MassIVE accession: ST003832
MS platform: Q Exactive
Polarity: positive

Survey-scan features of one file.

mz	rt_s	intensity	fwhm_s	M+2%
170.081	455	5.1e4	19	-
160.061	455	5.0e4	31	-
731.105	455	4.9e4	9	-
485.069	455	4.3e4	30	-
103.039	455	4.3e4	13	-
141.018	455	4.2e4	9	-
452.120	455	4.0e4	18	-
83.060	457	4.4e5	82	-
323.108	457	3.0e5	28	-
399.146	457	2.0e5	30	-
440.119	457	1.4e5	37	-
289.072	457	8.7e4	18	-
154.057	457	7.9e4	9	-
160.097	457	7.3e4	43	-
235.129	457	5.8e4	10	-
210.112	457	5.2e4	27	-
450.140	457	4.6e4	15	-
361.124	457	3.9e4	13	-
204.098	458	2.8e5	15	-
389.118	458	2.0e5	31	-
382.134	458	2.0e5	22	-
386.168	458	1.7e5	24	-
380.155	458	1.3e5	21	-
216.087	458	1.0e5	27	-
557.163	458	8.9e4	49	-
517.097	458	7.6e4	25	-
280.136	458	5.9e4	36	-
188.092	458	5.8e4	27	-
113.071	458	4.3e4	16	-
147.088	458	4.3e4	18	-
351.103	460	3.4e5	12	-
177.062	460	1.8e5	12	-
116.104	460	1.5e5	30	-
152.057	460	1.4e5	31	-
322.076	460	1.0e5	16	-
286.061	460	5.6e4	19	-
228.050	460	5.6e4	15	-
163.133	460	5.2e4	58	-
499.067	460	4.3e4	7	-
275.073	460	4.3e4	10	-
448.058	461	1.8e5	45	-
333.093	461	7.6e4	19	-
319.064	461	6.6e4	63	-
405.082	461	6.6e4	55	-
485.011	461	5.2e4	42	-
119.034	461	4.3e4	18	-
270.108	461	4.1e4	7	-
327.103	463	1.4e5	22	-
129.066	463	5.7e4	30	-
253.103	464	2.1e5	31	-
325.124	464	1.9e5	19	-
246.001	464	1.7e5	28	-
331.137	464	1.7e5	18	-
147.121	464	9.7e4	15	-
302.136	464	5.7e4	14	-
252.009	464	4.7e4	17	-
387.071	464	4.1e4	21	-
441.116	466	4.1e5	39	-
222.097	466	4.0e5	64	-
116.067	466	2.6e5	42	-
121.069	466	5.5e4	28	-
186.124	466	4.7e4	25	-
458.130	467	1.5e5	34	-
263.088	467	8.6e4	68	-
247.057	467	7.0e4	12	-
445.075	467	6.8e4	48	-
410.073	467	6.0e4	15	-
261.083	467	5.4e4	15	-
292.113	467	4.6e4	11	-
252.108	469	4.4e5	65	-
155.045	469	3.9e5	17	-
277.089	469	2.2e5	17	-
388.067	469	1.6e5	30	-
423.105	469	1.3e5	31	-
201.039	469	6.3e4	25	-
561.158	469	5.1e4	17	-
288.119	470	2.8e5	15	-
406.078	470	2.5e5	36	-
463.086	470	1.9e5	49	-
195.038	470	1.1e5	15	-
201.087	470	1.1e5	18	-
116.105	470	1.0e5	25	-
480.056	470	7.8e4	30	-
231.109	470	5.5e4	15	-
87.055	470	4.0e4	9	-
322.124	472	1.2e5	15	-
117.068	472	1.1e5	12	-
274.187	472	3.9e4	9	-
376.085	473	3.1e5	49	-
446.071	473	2.3e5	43	-
385.128	473	2.2e5	14	-
213.123	473	1.6e5	51	-
257.027	473	7.6e4	15	-
354.043	473	5.4e4	21	-
174.998	473	5.0e4	30	-
218.114	473	4.8e4	11	-
274.103	475	1.8e5	19	-
106.086	475	1.4e5	27	-
486.063	475	1.1e5	36	-
465.085	475	1.1e5	43	-
175.035	475	5.3e4	15	-
316.113	475	4.6e4	12	-
468.040	475	4.3e4	25	-
279.093	475	4.2e4	9	-
116.038	476	1.4e5	24	-
350.101	476	9.5e4	13	-
488.142	476	5.7e4	15	-
275.073	476	5.4e4	24	-
313.127	476	5.2e4	12	-
236.998	476	5.0e4	18	-
349.087	478	1.7e5	49	-
123.040	478	1.3e5	42	-
218.988	478	4.8e4	12	-
314.034	478	3.9e4	22	-
166.045	479	1.3e5	12	-
163.108	479	9.0e4	12	-
188.035	479	8.7e4	13	-
146.081	479	4.2e4	21	-
307.065	479	4.1e4	10	-
167.053	481	1.4e5	7	-
194.049	481	9.8e4	13	-
156.991	481	4.8e4	37	-
261.108	481	4.5e4	18	-
231.144	481	4.3e4	19	-
117.077	481	4.0e4	6	-
230.186	482	2.2e5	25	-
130.159	482	1.1e5	77	-
255.008	482	7.3e4	28	-
231.124	482	5.0e4	43	-
177.160	482	4.8e4	22	-
162.009	482	4.7e4	19	-
336.016	482	4.2e4	12	-
193.083	482	3.9e4	10	-
244.129	484	2.8e5	19	-
77.027	484	2.6e5	15	-
74.023	484	2.3e5	18	-
171.070	484	1.9e5	15	-
174.071	484	1.7e5	16	-
205.191	484	1.6e5	91	-
156.040	484	1.2e5	13	-
78.036	484	1.2e5	13	-
75.026	484	8.2e4	12	-
107.065	484	7.8e4	15	-
418.978	484	5.3e4	7	-
301.053	484	4.8e4	33	-
173.067	485	2.1e5	16	-
153.040	485	1.0e5	15	-
312.996	485	7.7e4	13	-
377.140	485	5.4e4	7	-
832.110	485	4.7e4	12	-
296.131	485	4.2e4	21	-
248.124	485	4.2e4	18	-
442.978	487	3.6e5	15	-
279.046	487	1.8e5	15	-
428.084	487	1.2e5	31	-
592.994	487	1.2e5	10	-
164.067	487	1.2e5	42	-
575.967	487	7.8e4	9	-
166.086	487	7.2e4	15	-
383.153	487	6.0e4	13	-
392.061	487	5.3e4	16	-
173.060	487	4.7e4	10	-
400.243	487	4.2e4	28	-
74.096	488	1.6e5	89	-
224.128	488	1.5e5	194	-
225.048	488	1.0e5	16	-
229.043	488	1.0e5	19	-
272.134	488	6.9e4	25	-
166.111	488	6.2e4	15	-
138.019	488	5.3e4	12	-
224.113	488	5.3e4	9	-
154.057	488	5.0e4	18	-
401.951	488	4.7e4	7	-
246.022	488	4.5e4	9	-
414.154	490	1.8e5	12	-
406.132	490	6.2e4	10	-
255.107	490	5.9e4	12	-
419.060	490	5.4e4	25	-
246.072	491	4.0e5	13	-
236.150	491	1.4e5	18	-
136.112	491	1.1e5	98	-
331.044	491	9.7e4	9	-
361.208	491	9.6e4	16	-
137.046	491	9.2e4	40	-
177.088	491	6.3e4	15	-
358.054	491	5.4e4	9	-
377.100	491	4.2e4	21	-
185.056	493	3.7e5	34	-
171.051	493	2.6e5	13	-
414.104	493	2.3e5	27	-
232.081	493	2.1e5	28	-
347.088	493	1.3e5	9	-
462.141	493	1.3e5	7	-
279.118	493	1.3e5	15	-
138.079	493	1.2e5	10	-
336.073	493	1.0e5	10	-
174.076	493	9.7e4	34	-
260.076	493	9.2e4	30	-
216.050	493	6.4e4	15	-
326.088	494	2.6e5	16	-
